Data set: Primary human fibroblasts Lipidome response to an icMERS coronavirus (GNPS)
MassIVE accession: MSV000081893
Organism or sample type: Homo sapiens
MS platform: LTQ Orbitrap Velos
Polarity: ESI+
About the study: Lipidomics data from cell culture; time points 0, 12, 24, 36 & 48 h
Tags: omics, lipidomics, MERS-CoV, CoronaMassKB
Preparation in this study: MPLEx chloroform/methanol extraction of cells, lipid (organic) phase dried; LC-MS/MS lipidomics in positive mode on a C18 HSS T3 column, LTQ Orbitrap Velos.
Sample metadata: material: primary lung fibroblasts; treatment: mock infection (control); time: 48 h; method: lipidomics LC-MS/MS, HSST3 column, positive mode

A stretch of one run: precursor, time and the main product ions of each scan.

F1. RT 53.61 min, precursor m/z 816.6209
strong (>30%): 631.6611
medium (5-30%): 184.1105 629.7975 630.7261 675.7192 757.6796 758.6294

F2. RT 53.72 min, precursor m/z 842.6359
strong (>30%): 657.7112
medium (5-30%): 655.7855 656.6791 783.7288 784.7622 824.7644
weak (<5%): 184.0938

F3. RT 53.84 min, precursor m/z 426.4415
strong (>30%): 259.2432 408.3971 409.4725
medium (5-30%): 259.8844 286.3546 298.3379 327.4010 339.2622 355.4075 362.3433 370.4116 391.4800 397.4056 398.2955 410.3843
weak (<5%): 128.0904 165.1721 184.1258 198.1804 217.0895 227.2685 241.2877 287.2449 328.3318 349.3938 382.9340 384.0858

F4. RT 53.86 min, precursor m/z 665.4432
strong (>30%): 608.4427 609.5405 646.6476 647.6517
medium (5-30%): 184.0505 309.3715 371.0941 459.4424 524.6017 552.4493 553.4135 591.1240 605.7174 607.7132 629.7521 630.7004 648.6987
weak (<5%): 310.3769 403.3813 581.5533 606.6385 633.5652

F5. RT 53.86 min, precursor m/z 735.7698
strong (>30%): 184.0730
medium (5-30%): 185.0766 186.0773 187.0811 368.3881 369.3910

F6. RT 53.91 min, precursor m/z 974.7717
strong (>30%): 439.2025 495.2648 551.3277
medium (5-30%): 368.3876 607.3898

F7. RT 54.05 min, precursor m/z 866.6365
strong (>30%): 681.6708
medium (5-30%): 184.0429 611.6738 725.7001 848.7935
weak (<5%): 609.7094 735.6018 806.6809 807.6056 808.6666

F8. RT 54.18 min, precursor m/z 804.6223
strong (>30%): 184.0732
medium (5-30%): 146.9816 179.9820 621.4840
weak (<5%): 193.0372 599.5043

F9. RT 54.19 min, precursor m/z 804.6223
strong (>30%): 663.5649 745.5341 761.6292
medium (5-30%): 184.0067 605.6349 621.5475 649.6292 786.6945
weak (<5%): 619.6497 624.7866 681.6644 746.5300 787.7078

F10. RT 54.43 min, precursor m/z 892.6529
strong (>30%): 184.0732
medium (5-30%): 185.0763 227.2005 255.2308 283.2601 709.4112
weak (<5%): 95.0854 212.0217 218.1207 229.8324 259.1033 422.4394 596.1514 599.5093 667.0149

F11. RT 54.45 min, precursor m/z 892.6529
strong (>30%): 707.7299 747.6649 761.6952 874.7809
medium (5-30%): 549.6428 550.6567 568.7136 626.7490 637.6244 709.5028 746.9216 760.7072 771.7516 774.7847 832.9152 833.6344 834.8256 860.7828 875.8356
weak (<5%): 548.5087 603.7323 625.7801 627.6300 636.7350 710.5548 759.6669 772.8190 856.9816

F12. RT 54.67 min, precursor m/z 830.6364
strong (>30%): 146.9816 184.0731 647.4998
medium (5-30%): 95.0854 246.0887 247.0921 341.3052 625.5187
weak (<5%): 91.0541 93.0700 109.1009 119.0855 124.9994 487.2219

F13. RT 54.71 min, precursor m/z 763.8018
strong (>30%): 184.0730 382.4037
medium (5-30%): 185.0766
weak (<5%): 164.0078 388.2943 578.5192

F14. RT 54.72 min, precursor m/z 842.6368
strong (>30%): 184.0732
medium (5-30%): 95.0854 106.8865 117.9083 122.0040 146.9804 202.0319 205.2285 207.0531 227.2008 255.2326 281.2461 317.8657 447.0348 601.8093 605.5201 657.5760 659.5005

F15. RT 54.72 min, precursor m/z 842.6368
strong (>30%): 657.7001 701.7271
medium (5-30%): 656.7231 783.7770 784.7159 824.8752
weak (<5%): 227.2191 576.6940 655.7491

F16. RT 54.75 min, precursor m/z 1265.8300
strong (>30%): 309.3678 310.3651
medium (5-30%): 354.4094 429.5085 552.3861 613.7676 614.5845 631.6214 637.7103 650.8241 765.0236 769.8273 876.8108 898.9182 960.9453 1008.8031 1076.0575 1080.8158 1127.0565 1134.9709 1166.3846 1190.1466 1192.6744 1216.0127 1230.1934 1230.9836 1248.0889 1249.0258

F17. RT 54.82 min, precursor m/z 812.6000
strong (>30%): 184.0537
medium (5-30%): 185.0314 186.0502 605.6991 627.6598 753.6270
weak (<5%): 207.9807 714.7395 725.6000

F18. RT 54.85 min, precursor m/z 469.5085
strong (>30%): 109.1014 329.1714
medium (5-30%): 162.0521 174.8348 190.8649 258.2201 358.7712 381.1835 416.1458 451.4787

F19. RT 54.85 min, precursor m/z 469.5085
strong (>30%): 155.1086 201.1415 217.1399 217.9838 301.1114 339.3979 340.4183 343.3803 369.3882 381.4097 411.4343 413.3400 424.3880 426.5247 433.8539 434.6854 453.5235
medium (5-30%): 259.2085 284.2869 315.7097 324.3223 342.3782 376.2960 394.4541 399.4122 409.4137 437.3993 443.3823

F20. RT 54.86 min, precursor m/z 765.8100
strong (>30%): 184.0624 586.7916
medium (5-30%): 264.2945 480.4599 526.4342 580.7075 588.7339 604.7975 624.6996 625.7213 667.6151
weak (<5%): 722.6575

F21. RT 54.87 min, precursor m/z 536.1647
strong (>30%): 149.0450 281.0514 299.0619 344.9766
medium (5-30%): 167.0556 221.0844 223.0636 225.0430 239.0949 326.9657 341.0182 359.0289 415.0368
weak (<5%): 147.0658

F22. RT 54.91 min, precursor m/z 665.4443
strong (>30%): 609.5192 647.0011 647.7591
medium (5-30%): 184.0984 553.5368 604.6926 605.7231 607.6504 608.5547 630.1639 630.7776 633.6258 648.6646
weak (<5%): 340.3303 392.6735 421.4836 535.4315 552.4600 602.7197 606.7809 610.5087 619.7815 657.1624

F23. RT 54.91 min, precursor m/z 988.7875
strong (>30%): 382.4039
medium (5-30%): 495.2651 551.3278
weak (<5%): 439.2022

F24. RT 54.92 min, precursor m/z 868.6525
strong (>30%): 184.0731 262.0831 307.2627
medium (5-30%): 95.0859 246.0887
weak (<5%): 124.9666 163.1210 201.8566 233.0677 269.9278 308.0623 398.4180 412.1254 571.1190 585.4324 685.5328 686.4818 726.5771

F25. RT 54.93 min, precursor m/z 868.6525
strong (>30%): 307.2748 613.7354 683.8536 727.7825 808.7843 809.7917 810.7766 819.8440 850.8813 851.7301
medium (5-30%): 184.1773 262.1031 309.3796 337.4000 561.9119 591.6379 603.7358 612.6666 681.8547 682.8700 685.7288 737.7627 781.9436 824.5769 833.8424 834.7795 836.9150 849.9003

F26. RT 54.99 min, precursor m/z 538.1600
strong (>30%): 149.0448 281.0510 283.0482 299.0615 300.0620 301.0587 417.0344
medium (5-30%): 150.0435 151.0414 167.0553 169.0522 221.0843 223.0645 225.0590 239.0945 282.0517 282.2792 343.0150 344.9760 345.9772 346.9737 359.0280 360.0281 361.0261 415.0356 416.0365 505.1055 520.5047

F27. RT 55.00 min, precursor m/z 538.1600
strong (>30%): 521.0927
medium (5-30%): 281.0873 283.0866 505.1986
weak (<5%): 282.1382

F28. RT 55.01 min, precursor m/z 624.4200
strong (>30%): 568.5226 606.6638 607.5084
medium (5-30%): 221.1004 295.1862 343.3821 369.2401 410.4112 442.5075 494.4984 512.3734 536.5155 547.4557 550.6060 564.5103 565.8552 566.6917 567.5205 588.8121 589.6743 592.6617 606.0242
weak (<5%): 239.1189 356.3369 538.4473 552.5875 561.8217 562.6522

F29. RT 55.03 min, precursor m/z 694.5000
strong (>30%): 184.0732
medium (5-30%): 185.0767 186.0777 570.5219

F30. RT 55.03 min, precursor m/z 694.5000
strong (>30%): 184.0827
medium (5-30%): 185.0423 570.6258 637.5467 638.5401
weak (<5%): 185.9881 607.5676 676.7880

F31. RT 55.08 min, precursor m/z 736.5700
strong (>30%): 184.0732
medium (5-30%): 185.0768 186.0775
weak (<5%): 736.5771

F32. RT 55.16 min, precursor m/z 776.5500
strong (>30%): 184.0729 186.0771
medium (5-30%): 185.0765 187.0808 385.2726 386.2764 387.2792 635.5025
weak (<5%): 124.9993 293.3021 390.2742

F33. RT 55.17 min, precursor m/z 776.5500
strong (>30%): 386.3558 390.3354 391.3366 392.3397 758.6829
medium (5-30%): 184.0642 185.0567 186.0817 385.3488 387.3145 591.6609 757.8885
weak (<5%): 635.7499

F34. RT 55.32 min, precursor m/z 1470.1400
strong (>30%): 734.7604 735.7020
medium (5-30%): 736.6615 748.7175 749.7039 918.7432
weak (<5%): 750.7052 917.7084 1410.2517

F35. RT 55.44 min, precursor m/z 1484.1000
strong (>30%): 760.6937
medium (5-30%): 718.8762 720.6879 721.6983 734.7451 735.7829 736.7297 737.7718 746.7568 747.9308 748.7686 749.8339 761.5219 768.7702 1424.4115
weak (<5%): 722.5754 740.9384 750.8862 764.8000 780.7495 931.9312

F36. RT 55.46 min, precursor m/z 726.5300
strong (>30%): 364.3259 365.3312 366.3230 708.6562
medium (5-30%): 361.3065 362.3080 363.3184 667.7021 707.6431
weak (<5%): 601.7015

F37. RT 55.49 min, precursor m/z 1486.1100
strong (>30%): 718.8005 760.7979 761.8296 762.7617 768.7476
medium (5-30%): 717.9438 732.7607 742.9060 744.7976 751.8610 767.8387 769.5616 782.8256 951.9462 1127.3724 1427.3302
weak (<5%): 521.6302 590.7314 599.7445 720.2479 730.6788 734.7172 737.6813 794.1097 858.8035 901.8560 977.6180 1425.2275

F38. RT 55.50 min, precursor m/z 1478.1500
strong (>30%): 718.7104 760.6915
medium (5-30%): 717.7107 732.7480 734.6606 744.7369 774.7394 943.8152 1419.3619
weak (<5%): 716.7025 761.7173 901.8357

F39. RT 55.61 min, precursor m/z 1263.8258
strong (>30%): 972.9794
medium (5-30%): 613.7726 631.4668 663.5675 672.3934 859.0872 954.6993 972.2292 1026.6035 1074.9421 1245.9587
weak (<5%): 974.1528

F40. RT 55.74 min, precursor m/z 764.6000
strong (>30%): 184.0731 185.0767 186.0773
medium (5-30%): 187.0808
weak (<5%): 124.9997

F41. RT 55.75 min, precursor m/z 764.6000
strong (>30%): 184.0482 185.0492 186.0369
medium (5-30%): 187.0123
weak (<5%): 623.6410 721.5446

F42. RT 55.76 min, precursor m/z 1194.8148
strong (>30%): 675.4412 729.3174 731.5056 785.3121 841.3636 897.5645
medium (5-30%): 563.2856 619.3774 787.5875 839.6689 843.7015 896.9277 899.7493 953.6565
weak (<5%): 783.7678 786.2212 842.1219 952.9686

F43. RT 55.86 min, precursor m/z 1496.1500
strong (>30%): 734.7493 735.7387 760.7661 761.7427
medium (5-30%): 736.7080 748.7477 749.7594 762.7335 774.7684 775.7775 918.8573 944.8352 1436.3809
weak (<5%): 750.7610 776.7625 917.7991 943.8246 1437.3356

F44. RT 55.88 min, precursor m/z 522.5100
strong (>30%): 264.2683 265.2716 266.2748
medium (5-30%): 252.2681 253.2715 254.2749 282.2791 283.2820 284.2849 522.5106
weak (<5%): 184.0729 257.2662 504.5046

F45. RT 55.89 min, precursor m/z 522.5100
strong (>30%): 264.2563 265.2397 504.5651
medium (5-30%): 266.2412 283.2685 492.5651 503.6046
weak (<5%): 282.2686 284.2464 502.6631 505.2119

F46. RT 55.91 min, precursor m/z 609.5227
strong (>30%): 279.2778 355.1438 591.7070
medium (5-30%): 281.1274 305.3048 371.1222 517.6703 553.4690 590.7740 592.7004
weak (<5%): 221.1305 267.1734 269.3314 287.3071 352.4144 356.0089 535.7085 577.2087

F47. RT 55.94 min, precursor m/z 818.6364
strong (>30%): 184.0504 677.6727 760.7181
medium (5-30%): 255.2816 309.3110 633.7961 759.6907 800.7302
weak (<5%): 184.9015 552.4268 775.4767

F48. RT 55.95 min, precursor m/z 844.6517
strong (>30%): 659.7490 703.6266 785.6444 786.7963
medium (5-30%): 184.0382 589.5277 603.6266 657.7020 658.8932 740.7810 746.6643 784.8130 799.1304 826.8131 827.5181
weak (<5%): 262.0609 478.3985 479.4036 501.7739 506.4373 588.5048 624.5775 652.6068 661.5961 704.5460 717.6292 723.6394

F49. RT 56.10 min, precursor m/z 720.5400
strong (>30%): 184.0730
medium (5-30%): 185.0766 579.5237
weak (<5%): 186.0771

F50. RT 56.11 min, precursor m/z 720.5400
strong (>30%): 184.0313 579.6439
medium (5-30%): 185.0013 577.6177 578.6462
weak (<5%): 186.0702

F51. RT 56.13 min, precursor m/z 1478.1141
strong (>30%): 718.7144 719.7421 720.7393 760.7411 761.7294 762.8351
medium (5-30%): 577.7120 693.7325 732.7926 733.7958 734.7987 745.9309 746.7659 774.7386 775.8490 776.9272 787.7772 788.7217 943.7759 944.8774 1421.2864
weak (<5%): 692.9725 748.8297 901.7579 902.8403 903.7794 945.9283 1420.4679
